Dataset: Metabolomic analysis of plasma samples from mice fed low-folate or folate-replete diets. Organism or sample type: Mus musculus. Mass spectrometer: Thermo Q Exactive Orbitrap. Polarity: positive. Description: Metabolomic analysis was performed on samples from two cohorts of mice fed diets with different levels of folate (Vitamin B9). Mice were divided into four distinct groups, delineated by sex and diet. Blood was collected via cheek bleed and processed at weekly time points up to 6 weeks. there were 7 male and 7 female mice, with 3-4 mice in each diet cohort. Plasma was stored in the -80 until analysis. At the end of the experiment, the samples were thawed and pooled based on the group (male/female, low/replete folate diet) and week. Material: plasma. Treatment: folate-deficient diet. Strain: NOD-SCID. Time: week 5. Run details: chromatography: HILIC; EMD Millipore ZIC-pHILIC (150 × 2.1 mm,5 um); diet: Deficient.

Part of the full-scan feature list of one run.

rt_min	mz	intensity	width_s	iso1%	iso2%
0.48	85.076	1.6e6	5	-	-
0.62	73.065	1.0e6	47	-	-
0.71	85.076	1.1e6	5	-	-
0.77	171.113	2.5e6	9	-	-
0.79	146.980	2.1e6	9	-	-
0.79	149.023	1.7e6	7	-	-
0.85	124.087	4.2e6	68	-	-
1.01	85.076	9.2e5	5	-	-
1.03	146.980	2.3e6	43	-	-
1.19	85.076	1.1e6	7	-	-
1.21	149.023	1.8e6	6	-	-
1.21	73.065	9.4e5	35	-	-
1.51	885.365	5.5e6	8	57	22
1.51	902.393	4.7e6	8	61	17
1.51	627.533	4.5e6	8	40	14
1.51	904.589	4.1e6	8	53	18
1.51	887.562	1.9e6	6	52	25
1.51	869.370	1.6e6	9	56	24
1.51	599.503	1.5e6	8	47	-
1.53	84.284	8.8e6	5	-	-
1.53	86.951	4.4e6	6	-	-
1.53	87.399	2.9e6	6	-	-
1.53	764.520	1.5e6	16	43	-
1.53	876.557	1.2e6	7	50	-
1.53	86.950	1.1e6	5	-	-
1.53	73.065	1.0e6	30	-	-
1.55	674.285	1.7e6	9	31	-
1.55	636.477	1.4e6	8	62	-
1.55	549.416	1.0e6	9	69	-
1.57	125.000	2.5e6	6	-	-
1.57	578.436	1.6e6	7	54	-
1.57	607.458	1.5e6	8	49	-
1.57	665.498	1.2e6	9	65	-
1.57	84.620	1.2e6	5	-	-
1.59	84.396	8.2e6	7	-	-
1.59	830.568	3.1e6	15	47	-
1.59	89.616	1.5e6	17	-	-
1.59	758.510	1.0e6	10	-	-
1.59	854.563	1.0e6	15	57	-
1.59	740.521	9.5e5	18	72	-
1.59	430.380	8.0e5	10	-	-
1.59	89.728	7.8e5	16	-	-
1.61	759.570	1.6e8	22	-	-
1.61	782.567	1.3e8	18	50	-
1.61	806.567	1.2e8	17	52	-
1.61	784.582	8.4e7	21	47	-
1.61	780.551	1.3e7	16	46	-
1.61	832.584	1.1e7	15	60	-
1.61	756.551	1.1e7	18	49	-
1.61	86.951	6.9e6	8	-	-
1.61	89.618	5.7e6	17	-	-
1.61	87.063	3.3e6	18	-	-
1.61	804.552	3.2e6	15	47	-
1.61	89.729	2.9e6	17	-	-
1.61	744.552	1.9e6	23	-	-
1.61	87.287	1.8e6	18	-	-
1.61	794.603	1.8e6	18	-	-
1.61	792.587	1.4e6	17	-	-
1.61	770.566	1.4e6	15	55	-
1.61	89.842	1.2e6	9	-	-
1.61	730.537	1.2e6	17	50	-
1.61	768.551	1.2e6	22	59	-
1.61	244.190	9.4e5	16	-	-
1.61	766.572	8.8e5	22	-	-
1.61	634.539	8.0e5	27	-	-
1.63	835.603	1.6e7	22	51	-
1.63	84.283	4.3e6	6	-	-
1.63	84.508	3.1e6	8	-	-
1.63	758.475	8.2e5	16	-	-
1.65	399.250	6.1e6	14	-	-
1.65	758.638	2.2e6	22	44	-
1.65	758.624	1.9e6	17	36	-
1.65	226.180	1.7e6	17	-	-
1.65	86.950	1.5e6	13	-	-
1.67	84.396	8.1e6	5	-	-
1.67	772.583	5.7e6	21	46	-
1.67	732.552	5.2e6	20	52	-
1.67	338.341	3.9e6	20	25	-
1.67	125.000	3.5e6	13	-	-
1.67	796.582	1.6e6	17	66	-
1.67	820.583	1.3e6	17	-	-
1.67	372.310	1.1e6	14	-	-
1.67	795.606	9.6e5	15	78	-
1.67	92.844	8.0e5	17	-	-
1.69	758.567	3.5e8	22	-	-
1.69	760.580	1.2e8	23	39	10
1.69	810.599	5.8e7	22	48	-
1.69	834.599	3.3e7	20	-	-
1.69	84.284	1.8e7	18	-	-
1.69	87.175	3.4e6	13	-	-
1.69	90.066	2.9e6	21	-	-
1.69	837.615	2.7e6	22	-	-
1.69	768.587	1.8e6	20	51	27
1.69	312.326	1.7e6	16	-	-
1.69	92.732	1.6e6	20	-	-
1.69	90.177	1.3e6	21	-	-
1.69	354.336	1.0e6	9	-	-
1.69	818.604	9.1e5	13	-	-
1.69	862.629	9.1e5	21	-	-
1.71	786.598	1.6e8	25	48	17
